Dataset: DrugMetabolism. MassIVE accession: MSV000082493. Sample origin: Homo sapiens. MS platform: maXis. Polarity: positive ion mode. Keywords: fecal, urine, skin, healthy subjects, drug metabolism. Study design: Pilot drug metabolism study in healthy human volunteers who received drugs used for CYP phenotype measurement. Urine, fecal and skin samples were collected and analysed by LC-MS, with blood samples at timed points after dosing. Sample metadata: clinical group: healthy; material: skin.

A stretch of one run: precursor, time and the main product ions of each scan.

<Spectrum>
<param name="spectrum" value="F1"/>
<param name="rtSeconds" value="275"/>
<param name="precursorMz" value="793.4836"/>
<mass_to_charge>87.0378 89.0537 133.0820 144.0728 175.0943 177.1100 188.1006 199.1246 209.1147 221.1368 243.1490 247.2047 265.1648 291.2312 292.2360 451.2254 760.4709 760.9731 790.4659 790.9921 791.4938 793.4739</mass_to_charge>
<i>2 5 10 2 2 7 2 2 1 4 2 4 3 4 2 2 3 3 5 17 13 100</i>
</Spectrum>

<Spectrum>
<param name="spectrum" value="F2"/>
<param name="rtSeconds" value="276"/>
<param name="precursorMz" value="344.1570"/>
<mass_to_charge>105.0284 163.0726 164.0761</mass_to_charge>
<i>14 100 12</i>
</Spectrum>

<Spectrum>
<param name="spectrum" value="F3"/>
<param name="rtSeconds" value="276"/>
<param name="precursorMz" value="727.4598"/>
<mass_to_charge>87.0385 89.0541 124.0763 131.0664 133.0820 155.0965 165.0887 175.0937 177.1100 199.1236 221.1371 243.1509 247.2045 265.1642 287.1771 291.2318 335.2582 694.9327 724.4242 724.9529 725.4561 725.9587</mass_to_charge>
<i>15 45 14 19 100 27 20 19 86 36 68 42 29 31 13 41 17 13 24 84 55 35</i>
</Spectrum>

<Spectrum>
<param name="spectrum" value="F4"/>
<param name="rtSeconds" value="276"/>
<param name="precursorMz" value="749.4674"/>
<mass_to_charge>85.0960 87.0386 89.0541 124.0755 131.0650 133.0820 155.0957 165.0881 177.1098 199.1226 221.1355 243.1496 247.2052 265.1636 291.2299 309.1894 335.2570 716.4420 716.9429 746.4381 746.9653 747.4688</mass_to_charge>
<i>15 20 55 13 14 93 21 18 68 30 33 26 30 27 44 14 13 21 21 38 100 74</i>
</Spectrum>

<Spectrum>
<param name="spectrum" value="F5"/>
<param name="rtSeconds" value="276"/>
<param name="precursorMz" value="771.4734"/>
<mass_to_charge>87.0374 89.0537 131.0666 133.0824 155.0958 165.0883 166.0866 175.0951 177.1092 188.1015 199.1231 221.1361 243.1495 247.2027 265.1646 291.2319 738.4547 738.9557 739.4612 768.4495 768.9812 769.4825</mass_to_charge>
<i>16 38 15 81 16 19 14 16 68 14 17 31 17 17 26 42 25 29 15 28 100 83</i>
</Spectrum>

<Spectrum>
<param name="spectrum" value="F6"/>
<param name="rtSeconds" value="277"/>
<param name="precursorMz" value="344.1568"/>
<mass_to_charge>105.0283 163.0725 164.0759</mass_to_charge>
<i>14 100 12</i>
</Spectrum>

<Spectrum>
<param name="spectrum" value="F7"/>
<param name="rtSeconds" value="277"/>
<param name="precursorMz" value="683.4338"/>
<mass_to_charge>87.0376 89.0539 121.0594 127.1439 133.0821 155.0961 165.0881 175.0951 177.1101 199.1229 209.1136 221.1369 243.1503 247.2049 265.1640 291.2314 309.1899 335.2564 650.4016 680.3998 680.9285 681.4288</mass_to_charge>
<i>14 49 11 13 100 27 16 12 78 39 11 60 32 22 26 43 11 16 14 20 59 51</i>
</Spectrum>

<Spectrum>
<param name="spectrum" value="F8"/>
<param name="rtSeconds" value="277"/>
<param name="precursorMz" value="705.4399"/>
<mass_to_charge>133.0825 177.1104 365.1359 366.1394 702.9409</mass_to_charge>
<i>6 4 100 18 5</i>
</Spectrum>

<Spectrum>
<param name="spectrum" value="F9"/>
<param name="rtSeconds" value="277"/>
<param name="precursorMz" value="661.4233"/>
<mass_to_charge>87.0381 89.0539 102.0622 121.0599 124.0763 127.1439 131.0657 133.0819 155.0966 165.0869 177.1098 199.1235 221.1371 243.1507 247.2037 265.1640 291.2309 365.1356 658.3854 658.9114 659.4166 659.9161</mass_to_charge>
<i>14 48 14 16 15 16 16 100 29 21 74 35 52 23 32 26 47 70 26 38 33 14</i>
</Spectrum>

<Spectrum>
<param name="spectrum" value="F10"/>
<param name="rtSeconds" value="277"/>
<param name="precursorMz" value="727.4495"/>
<mass_to_charge>87.0379 89.0540 133.0816 144.0733 166.0892 175.0946 177.1100 188.1025 199.1237 210.1140 221.1380 243.1508 247.2038 265.1631 291.2309 292.2362 694.4285 694.9301 716.4471 724.4222 724.9533 725.4569</mass_to_charge>
<i>21 37 88 18 14 13 64 17 28 16 45 23 35 29 50 13 30 29 14 29 100 85</i>
</Spectrum>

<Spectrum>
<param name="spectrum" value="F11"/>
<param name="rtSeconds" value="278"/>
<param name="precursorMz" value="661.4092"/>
<mass_to_charge>87.0378 89.0539 121.0607 124.0761 133.0825 155.0972 165.0890 166.0881 175.0958 177.1099 199.1227 209.1152 221.1362 243.1512 247.2052 265.1632 291.2320 365.1364 628.8929 658.3867 658.9132 659.4180</mass_to_charge>
<i>18 56 18 16 100 18 20 14 12 66 30 15 44 26 23 22 41 18 13 32 66 58</i>
</Spectrum>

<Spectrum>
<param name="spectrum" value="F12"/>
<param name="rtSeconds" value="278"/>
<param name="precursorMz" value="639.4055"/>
<mass_to_charge>85.0957 87.0378 89.0540 121.0593 124.0775 133.0822 146.0911 155.0960 165.0882 177.1096 199.1231 221.1368 243.1499 247.2041 265.1646 291.2308 335.2581 628.3939 636.3750 636.9012 637.4067 637.9042</mass_to_charge>
<i>21 16 53 19 20 100 15 28 21 90 36 53 37 30 27 47 13 14 32 56 54 23</i>
</Spectrum>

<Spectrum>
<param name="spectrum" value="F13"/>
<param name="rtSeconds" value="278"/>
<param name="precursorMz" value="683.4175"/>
<mass_to_charge>89.0538 133.0823 146.0896 155.0959 165.0887 166.0867 175.0939 177.1102 188.0998 199.1234 221.1358 243.1497 247.2052 265.1637 291.2320 650.4056 650.9074 672.4214 680.4005 680.9269 681.4305 683.4090</mass_to_charge>
<i>5 9 1 2 2 2 2 7 1 2 4 3 3 2 5 2 2 2 4 9 5 100</i>
</Spectrum>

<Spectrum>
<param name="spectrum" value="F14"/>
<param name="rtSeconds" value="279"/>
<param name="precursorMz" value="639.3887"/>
<mass_to_charge>87.0388 89.0539 121.0591 133.0825 155.0965 165.0886 177.1097 188.1018 199.1230 221.1380 232.1298 243.1493 247.2035 265.1652 291.2310 335.2564 606.3810 628.3897 636.3746 636.9006 637.3998 639.3823</mass_to_charge>
<i>1 4 2 8 3 2 7 2 3 4 1 3 2 2 4 1 2 1 4 6 5 100</i>
</Spectrum>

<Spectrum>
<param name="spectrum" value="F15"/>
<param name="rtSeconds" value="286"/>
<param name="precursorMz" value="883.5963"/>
<mass_to_charge>862.6213 879.6393 880.6474 881.5786 883.5968</mass_to_charge>
<i>1 2 1 1 100</i>
</Spectrum>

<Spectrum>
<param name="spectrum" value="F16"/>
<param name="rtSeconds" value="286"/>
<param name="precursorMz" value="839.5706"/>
<mass_to_charge>835.6172 836.6265 837.5589 839.5704</mass_to_charge>
<i>1 1 1 100</i>
</Spectrum>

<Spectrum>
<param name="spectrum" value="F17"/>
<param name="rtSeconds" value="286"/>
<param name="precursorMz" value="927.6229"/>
<mass_to_charge>923.6708 924.6737 927.6233</mass_to_charge>
<i>2 1 100</i>
</Spectrum>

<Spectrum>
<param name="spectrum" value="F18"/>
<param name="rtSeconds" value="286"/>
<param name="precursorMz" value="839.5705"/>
<mass_to_charge>835.6203 836.6149 837.5540 839.5704</mass_to_charge>
<i>1 1 1 100</i>
</Spectrum>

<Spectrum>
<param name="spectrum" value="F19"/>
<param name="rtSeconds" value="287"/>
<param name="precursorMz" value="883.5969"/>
<mass_to_charge>879.6437 880.6440 883.5966</mass_to_charge>
<i>1 1 100</i>
</Spectrum>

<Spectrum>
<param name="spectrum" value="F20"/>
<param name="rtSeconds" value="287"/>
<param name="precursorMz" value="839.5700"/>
<mass_to_charge>835.6194 836.6218 839.5695</mass_to_charge>
<i>1 1 100</i>
</Spectrum>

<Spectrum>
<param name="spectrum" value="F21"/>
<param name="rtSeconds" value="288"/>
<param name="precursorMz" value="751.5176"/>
<mass_to_charge>749.5035 751.5176</mass_to_charge>
<i>1 100</i>
</Spectrum>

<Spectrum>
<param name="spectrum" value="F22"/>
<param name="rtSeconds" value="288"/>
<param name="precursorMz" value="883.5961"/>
<mass_to_charge>879.6436 880.6443 883.5956</mass_to_charge>
<i>1 1 100</i>
</Spectrum>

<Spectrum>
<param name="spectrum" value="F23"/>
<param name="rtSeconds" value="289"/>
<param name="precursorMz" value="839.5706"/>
<mass_to_charge>835.6169 836.6244 839.5703</mass_to_charge>
<i>1 1 100</i>
</Spectrum>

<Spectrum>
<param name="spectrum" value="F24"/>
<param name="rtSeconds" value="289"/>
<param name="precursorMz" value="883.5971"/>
<mass_to_charge>879.6426 880.6417 883.5959</mass_to_charge>
<i>1 1 100</i>
</Spectrum>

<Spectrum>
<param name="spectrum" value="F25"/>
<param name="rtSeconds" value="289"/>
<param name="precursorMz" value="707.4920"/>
<mass_to_charge>707.4924</mass_to_charge>
<i>100</i>
</Spectrum>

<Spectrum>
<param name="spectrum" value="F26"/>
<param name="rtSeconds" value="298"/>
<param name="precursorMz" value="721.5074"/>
<mass_to_charge>719.4851 721.5070</mass_to_charge>
<i>1 100</i>
</Spectrum>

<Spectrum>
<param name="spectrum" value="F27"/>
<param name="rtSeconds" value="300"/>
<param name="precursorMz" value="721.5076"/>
<mass_to_charge>719.4906 721.5073</mass_to_charge>
<i>1 100</i>
</Spectrum>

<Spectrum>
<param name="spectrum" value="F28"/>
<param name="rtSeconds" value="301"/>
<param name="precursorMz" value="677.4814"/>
<mass_to_charge>676.4548 677.4808</mass_to_charge>
<i>1 100</i>
</Spectrum>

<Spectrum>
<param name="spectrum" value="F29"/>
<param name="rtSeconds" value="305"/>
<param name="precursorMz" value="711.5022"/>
<mass_to_charge>227.1259 365.1396 366.1435 367.2458 368.2489 369.2927 707.4893 708.4964 709.4471 709.5032</mass_to_charge>
<i>3 15 4 100 20 3 3 13 6 4</i>
</Spectrum>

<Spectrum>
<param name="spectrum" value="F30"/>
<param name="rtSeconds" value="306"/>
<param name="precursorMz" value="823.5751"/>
<mass_to_charge>184.0722 222.1378 293.1307 327.1645 337.1064 337.2010 367.2400 369.2979 385.8126 479.2988 493.3483 552.3441 802.5681 803.5787 819.5154 819.5645 820.5549 820.6226 821.4627 821.5455 821.6440 823.5749</mass_to_charge>
<i>2 1 1 1 1 1 1 1 1 1 1 1 1 1 2 3 4 1 1 3 1 100</i>
</Spectrum>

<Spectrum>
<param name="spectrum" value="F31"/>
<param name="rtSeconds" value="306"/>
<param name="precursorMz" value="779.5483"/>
<mass_to_charge>89.0543 355.2835 365.1580 367.2368 369.2999 433.2918 436.3067 437.3075 451.2720 465.3102 722.4923 758.5862 763.3978 775.5064 775.6017 776.4562 776.5141 776.5730 777.4095 777.5246 777.9857 779.5471</mass_to_charge>
<i>1 2 1 1 1 1 6 2 1 1 1 1 1 3 2 2 2 2 1 5 2 100</i>
</Spectrum>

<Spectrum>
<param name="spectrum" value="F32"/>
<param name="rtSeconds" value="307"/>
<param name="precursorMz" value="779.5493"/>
<mass_to_charge>177.1095 279.2411 291.2404 293.2048 365.1351 369.2500 369.2994 436.3021 437.3138 441.2844 451.2677 592.4680 758.5006 758.5703 775.4605 775.5120 775.5900 776.5191 777.4666 777.5245 778.0085 779.5496</mass_to_charge>
<i>1 1 1 1 4 1 2 5 1 1 1 1 1 1 1 3 1 2 3 4 1 100</i>
</Spectrum>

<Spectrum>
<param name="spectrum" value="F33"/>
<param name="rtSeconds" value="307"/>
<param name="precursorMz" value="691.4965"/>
<mass_to_charge>261.1084 298.1679 298.1942 335.1798 361.2369 363.2181 365.1358 369.2933 419.2309 451.2675 452.2752 507.3690 518.2762 616.4791 687.4730 688.3889 688.4695 688.5490 689.4368 689.4779 689.9308 691.4954</mass_to_charge>
<i>1 1 1 1 1 1 1 1 1 2 1 1 1 1 1 1 3 1 3 3 1 100</i>
</Spectrum>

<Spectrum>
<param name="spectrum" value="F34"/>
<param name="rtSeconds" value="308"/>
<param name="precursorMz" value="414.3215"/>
<mass_to_charge>84.0396 102.0496 130.0466 131.0470 148.0571 149.0621 267.2670 414.3261</mass_to_charge>
<i>7 17 54 4 99 5 11 100</i>
</Spectrum>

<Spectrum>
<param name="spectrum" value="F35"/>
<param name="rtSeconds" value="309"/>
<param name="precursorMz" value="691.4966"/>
<mass_to_charge>365.1310 451.2689 519.3335 688.4173 688.4658 689.3628 689.4149 689.4821 689.9254 691.4965</mass_to_charge>
<i>1 1 1 1 2 1 1 2 1 100</i>
</Spectrum>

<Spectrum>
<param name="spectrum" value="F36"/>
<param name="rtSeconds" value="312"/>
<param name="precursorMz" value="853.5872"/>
<mass_to_charge>310.1968 381.1906 383.3134 833.6021 849.5027 849.5798 849.6327 849.9974 850.5300 850.6507 851.5175 851.6046 853.5859</mass_to_charge>
<i>1 1 1 1 1 1 1 1 1 2 1 1 100</i>
</Spectrum>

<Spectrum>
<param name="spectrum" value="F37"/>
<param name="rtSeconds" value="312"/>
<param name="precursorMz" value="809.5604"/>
<mass_to_charge>215.1270 479.3254 483.3419 495.2573 805.5607 805.6236 806.5549 806.6020 807.5472 809.5587</mass_to_charge>
<i>1 1 2 1 1 1 1 1 2 100</i>
</Spectrum>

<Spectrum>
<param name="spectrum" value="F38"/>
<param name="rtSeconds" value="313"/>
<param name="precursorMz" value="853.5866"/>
<mass_to_charge>133.0786 177.1118 359.7375 360.2427 383.3112 391.2179 524.8724 525.3839 525.8814 543.3669 849.4775 849.5530 849.6608 850.0023 850.4830 850.5524 850.5931 850.6346 851.2767 851.4674 851.5416 853.5850</mass_to_charge>
<i>1 1 1 1 3 1 1 1 1 1 1 2 1 1 1 2 3 2 1 1 5 100</i>
</Spectrum>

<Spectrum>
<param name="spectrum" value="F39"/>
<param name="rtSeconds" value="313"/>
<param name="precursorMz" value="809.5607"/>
<mass_to_charge>215.1240 353.2740 383.3077 449.3062 479.3617 483.3398 483.3665 495.2531 788.5483 788.5856 805.5591 805.9822 806.5356 806.5795 806.9901 807.4474 807.4897 807.5521 807.6734 809.5587</mass_to_charge>
<i>1 1 1 1 1 1 1 1 1 1 2 1 1 1 1 1 2 2 1 100</i>
</Spectrum>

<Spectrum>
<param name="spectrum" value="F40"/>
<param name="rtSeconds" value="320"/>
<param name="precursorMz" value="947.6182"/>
<mass_to_charge>315.1037 369.2934 457.3356 545.2277 601.3098 602.3138 603.3272 944.5987 945.5687 945.6405</mass_to_charge>
<i>3 3 3 3 100 31 11 4 6 8</i>
</Spectrum>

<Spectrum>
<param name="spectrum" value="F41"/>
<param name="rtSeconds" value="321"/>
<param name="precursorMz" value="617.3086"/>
<mass_to_charge>243.9526 246.9220 269.1377 288.9272 289.9401 329.9659 331.0752 331.9644 333.9564 351.9608 391.9737 393.9688 455.9866 477.9908 511.2428 540.0054 558.0121 561.2431 614.4261 614.4792 615.4344 617.3083</mass_to_charge>
<i>6 8 9 12 8 7 6 12 7 8 7 13 8 20 6 28 15 11 35 11 40 100</i>
</Spectrum>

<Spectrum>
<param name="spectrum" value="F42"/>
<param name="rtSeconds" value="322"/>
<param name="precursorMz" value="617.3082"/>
<mass_to_charge>146.1066 221.1357 245.9347 269.9380 285.9528 290.9258 309.9456 315.0977 317.1732 331.9491 351.9602 393.9711 406.2588 477.9937 540.0079 558.0253 561.2507 614.4286 615.3466 615.4316 615.4801 617.3084</mass_to_charge>
<i>5 7 11 5 8 9 6 9 8 9 8 11 6 29 35 13 10 25 9 39 20 100</i>
</Spectrum>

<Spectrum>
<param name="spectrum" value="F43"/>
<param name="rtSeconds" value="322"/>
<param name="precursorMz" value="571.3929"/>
<mass_to_charge>115.0721 125.0908 135.1156 141.1313 167.1563 171.0344 177.0871 185.1188 185.1282 214.1303 225.0197 243.1540 315.2974 329.1919 393.3637 403.3597 413.3850 445.2698 535.4095 568.3572 568.4036 569.4026</mass_to_charge>
<i>11 4 6 5 6 4 4 6 8 6 4 7 7 5 5 9 5 5 6 7 6 100</i>
</Spectrum>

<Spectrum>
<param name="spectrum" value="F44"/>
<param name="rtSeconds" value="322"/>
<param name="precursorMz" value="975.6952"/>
<mass_to_charge>137.0714 221.1321 352.1751 441.3026 461.3496 479.2317 497.3583 515.2629 547.2649 551.3227 559.2792 697.4559 705.5244 707.9188 955.6199 971.6314 972.5652 972.6486 973.5211 973.6323 973.6806 975.6957</mass_to_charge>
<i>2 3 3 3 2 3 4 4 3 7 4 4 3 3 3 5 4 10 4 18 17 100</i>
</Spectrum>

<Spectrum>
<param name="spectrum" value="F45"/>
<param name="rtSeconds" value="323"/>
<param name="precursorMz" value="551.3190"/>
<mass_to_charge>153.0869 169.1161 205.1548 253.1430 271.2547 298.3445 313.2750 337.1760 341.2380 371.2274 413.3168 449.2519 451.2701 477.2513 493.2808 495.2551 496.2607 532.3745 549.0560 549.3024 549.3724 551.3188</mass_to_charge>
<i>1 2 2 1 1 3 1 1 1 2 2 3 1 3 2 1 2 1 1 5 9 100</i>
</Spectrum>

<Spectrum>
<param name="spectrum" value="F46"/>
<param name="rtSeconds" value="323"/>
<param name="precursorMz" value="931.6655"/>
<mass_to_charge>157.1263 161.0925 179.1254 307.6633 441.2759 446.3251 463.3305 475.2951 481.3517 485.3461 529.3460 551.3229 559.2894 656.3957 926.5945 927.5963 927.6453 928.6049 928.7010 929.5594 929.6506 931.6666</mass_to_charge>
<i>3 4 3 2 2 2 3 3 4 3 3 4 8 3 2 7 3 7 4 7 19 100</i>
</Spectrum>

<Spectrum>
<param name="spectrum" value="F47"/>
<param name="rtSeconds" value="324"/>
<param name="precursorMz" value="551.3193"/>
<mass_to_charge>127.1088 129.0250 143.1027 163.0707 175.1515 211.1273 275.0907 377.2771 414.3101 422.1890 450.2500 451.2793 457.3543 477.2453 478.2487 493.2422 495.2518 496.2589 548.4042 549.2982 549.3683 551.3193</mass_to_charge>
<i>1 1 1 1 1 1 1 1 1 1 1 1 1 3 1 1 1 1 1 6 4 100</i>
</Spectrum>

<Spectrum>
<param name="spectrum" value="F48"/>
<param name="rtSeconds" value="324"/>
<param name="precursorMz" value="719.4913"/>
<mass_to_charge>113.0554 153.1262 186.0892 254.9908 265.1627 311.2045 347.2540 348.2631 349.2587 360.2208 403.2398 407.3174 434.2820 512.3423 558.3895 633.4108 673.4001 715.4543 716.4876 716.9534 717.5016 719.4892</mass_to_charge>
<i>2 1 1 1 1 1 1 2 1 1 1 2 1 1 2 2 1 5 10 2 17 100</i>
</Spectrum>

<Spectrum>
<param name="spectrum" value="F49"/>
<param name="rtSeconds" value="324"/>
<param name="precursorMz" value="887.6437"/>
<mass_to_charge>261.2295 405.2151 429.3386 467.3691 514.3556 515.2664 515.3339 517.3520 551.3173 552.3600 620.3864 661.8752 669.4533 883.5099 883.5724 884.5814 884.6375 885.5187 885.5759 885.6115 886.0496 887.6398</mass_to_charge>
<i>3 3 3 3 3 7 3 3 4 3 3 3 3 3 8 9 3 7 12 15 3 100</i>
</Spectrum>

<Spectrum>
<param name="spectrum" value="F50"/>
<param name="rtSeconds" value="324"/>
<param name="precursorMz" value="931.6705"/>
<mass_to_charge>131.0757 215.1637 229.1414 393.2600 395.2806 455.3414 457.3203 473.3346 559.1805 559.2939 559.3576 560.2870 561.2795 561.3085 912.5756 927.5969 927.6945 928.5828 928.6544 929.5596 929.6370 931.6675</mass_to_charge>
<i>3 3 2 2 3 2 2 3 2 21 2 6 3 2 3 8 3 3 4 3 17 100</i>
</Spectrum>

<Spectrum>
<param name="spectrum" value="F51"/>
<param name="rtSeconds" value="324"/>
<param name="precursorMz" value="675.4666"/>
<mass_to_charge>125.0930 133.0816 164.1298 177.1169 184.0714 241.2237 267.1636 305.1765 333.2115 337.1031 364.2575 377.2182 426.3510 520.3542 631.4641 637.3561 671.4901 672.3928 672.4739 672.5214 673.4800 675.4651</mass_to_charge>
<i>2 2 1 1 1 1 1 1 1 2 1 1 1 1 1 1 1 1 5 2 12 100</i>
</Spectrum>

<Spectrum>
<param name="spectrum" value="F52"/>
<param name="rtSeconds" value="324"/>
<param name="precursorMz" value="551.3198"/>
<mass_to_charge>135.0717 163.1030 209.1694 219.2330 223.0609 261.1115 298.3581 369.1020 371.1115 397.2065 433.3317 449.2457 469.2558 477.2430 495.2615 496.2656 521.4544 548.0360 548.3929 549.3062 549.3813 551.3200</mass_to_charge>
<i>2 2 2 2 2 3 3 3 3 2 2 4 2 3 2 2 2 2 6 24 17 100</i>
</Spectrum>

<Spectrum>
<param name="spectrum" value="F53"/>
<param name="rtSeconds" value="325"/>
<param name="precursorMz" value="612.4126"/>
<mass_to_charge>117.0858 163.0500 221.1343 223.0499 244.1654 277.2148 280.2386 283.2633 284.2662 297.2353 317.1633 317.2013 411.3563 596.4374 608.9010 609.3366 609.4033 609.4711 609.8282 610.4293 610.5065 612.4147</mass_to_charge>
<i>3 3 3 3 4 3 3 19 6 3 3 4 3 3 3 6 13 4 3 7 3 100</i>
</Spectrum>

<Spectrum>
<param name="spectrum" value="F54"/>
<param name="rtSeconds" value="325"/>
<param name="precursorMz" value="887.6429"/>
<mass_to_charge>89.0516 163.0707 335.2221 437.2977 457.3069 467.3806 509.3481 573.3900 575.9690 701.3911 757.9225 815.9072 821.5557 883.5414 883.6003 883.6537 884.5790 884.7053 885.5778 885.6346 885.9952 887.6404</mass_to_charge>
<i>2 2 2 2 2 2 2 2 2 2 2 2 2 3 6 2 9 2 12 9 2 100</i>
</Spectrum>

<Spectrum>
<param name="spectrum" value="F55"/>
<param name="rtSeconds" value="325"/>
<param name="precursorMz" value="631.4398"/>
<mass_to_charge>117.0853 175.1295 241.1943 277.1360 295.1880 309.2867 324.2140 339.2296 373.2285 375.1908 459.3340 512.3371 515.3377 551.3214 611.4634 627.4385 628.4091 628.4412 628.7117 629.4395 629.9194 631.4413</mass_to_charge>
<i>2 1 1 2 1 2 1 1 1 1 1 1 1 1 1 1 4 4 1 10 1 100</i>
</Spectrum>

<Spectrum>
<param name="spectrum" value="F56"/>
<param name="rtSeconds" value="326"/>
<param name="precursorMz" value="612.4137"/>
<mass_to_charge>114.0526 117.0848 133.0863 186.1212 279.2229 283.2648 284.2672 295.2055 317.1672 437.3380 537.3040 551.4528 558.4771 608.1147 609.3350 609.4050 609.4652 609.8522 610.4138 610.5184 610.8883 612.4142</mass_to_charge>
<i>3 3 2 3 4 13 7 2 3 3 3 2 3 2 5 15 13 7 10 3 4 100</i>
</Spectrum>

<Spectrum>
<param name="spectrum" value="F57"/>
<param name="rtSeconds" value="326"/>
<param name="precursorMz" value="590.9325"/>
<mass_to_charge>87.0362 99.0754 108.0793 117.0880 133.0825 137.1022 157.1189 169.0867 175.1293 191.1038 204.1516 233.1741 277.2128 295.2213 367.2671 587.4119 587.8964 588.4170 589.4201</mass_to_charge>
<i>4 7 12 13 3 15 6 4 24 5 9 17 4 4 4 100 4 95 39</i>
</Spectrum>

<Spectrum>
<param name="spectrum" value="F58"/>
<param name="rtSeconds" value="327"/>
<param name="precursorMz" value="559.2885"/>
<mass_to_charge>125.0930 133.0794 177.1117 185.1290 207.0983 207.1354 227.1623 228.1700 251.1242 266.1566 267.1557 283.1809 298.1365 309.2740 347.2452 479.3915 480.3973 556.4200 557.3742 557.4058 557.4714 559.2882</mass_to_charge>
<i>2 3 2 2 3 7 5 2 4 3 3 2 5 2 2 6 2 4 4 4 2 100</i>
</Spectrum>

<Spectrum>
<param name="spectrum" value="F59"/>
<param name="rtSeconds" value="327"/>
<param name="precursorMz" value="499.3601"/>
<mass_to_charge>153.0581 193.1524 211.1324 225.1244 243.1242 289.1577 381.2982 424.3610 479.3446 481.3566 482.3639 483.3382 495.3326 496.3357 497.3634 499.3622</mass_to_charge>
<i>1 1 1 1 1 1 1 1 1 1 1 1 1 1 9 100</i>
</Spectrum>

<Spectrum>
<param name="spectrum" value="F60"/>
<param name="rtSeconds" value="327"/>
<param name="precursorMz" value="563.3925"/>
<mass_to_charge>101.0541 165.0865 207.0965 207.1318 208.1388 249.1463 251.1239 266.1482 267.1547 283.2690 298.1394 299.1425 365.2607 395.2462 409.2567 480.4078 560.2312 560.2893 560.4210 561.2947 561.3980 563.3890</mass_to_charge>
<i>5 17 13 100 13 17 32 7 33 11 33 10 5 5 6 8 5 22 19 18 32 70</i>
</Spectrum>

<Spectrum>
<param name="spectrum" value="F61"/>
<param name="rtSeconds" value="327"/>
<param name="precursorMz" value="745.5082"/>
<mass_to_charge>143.1078 177.1107 227.1366 271.1064 305.1675 377.2784 397.2471 445.2719 445.3366 451.3230 453.2540 453.3107 551.0005 741.5483 742.4521 742.5479 743.3930 743.4427 743.4875 743.5828 743.9042 745.5076</mass_to_charge>
<i>1 2 1 1 1 1 1 1 1 1 1 1 1 1 2 4 1 3 6 2 1 100</i>
</Spectrum>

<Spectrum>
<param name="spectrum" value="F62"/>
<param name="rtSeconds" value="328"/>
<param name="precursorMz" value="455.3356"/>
<mass_to_charge>123.0765 155.1038 163.1514 271.2367 281.2555 291.1887 293.2240 395.2225 419.3257 437.3395 438.3396 439.3357 439.3676 441.3479 452.3179 453.2923 453.3350 455.3353</mass_to_charge>
<i>1 1 1 1 1 1 1 1 1 5 1 1 1 1 1 2 5 100</i>
</Spectrum>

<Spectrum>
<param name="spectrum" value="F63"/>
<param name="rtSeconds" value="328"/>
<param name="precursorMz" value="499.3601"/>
<mass_to_charge>89.0535 95.0436 125.0915 173.1208 227.1281 245.1335 287.1888 289.2244 293.2829 313.2674 388.2517 455.3460 461.4138 480.4153 481.3563 483.3664 496.3258 496.3647 497.2732 497.3148 497.3635 499.3617</mass_to_charge>
<i>1 1 1 1 4 2 1 1 1 1 1 1 1 1 1 3 3 1 1 3 10 100</i>
</Spectrum>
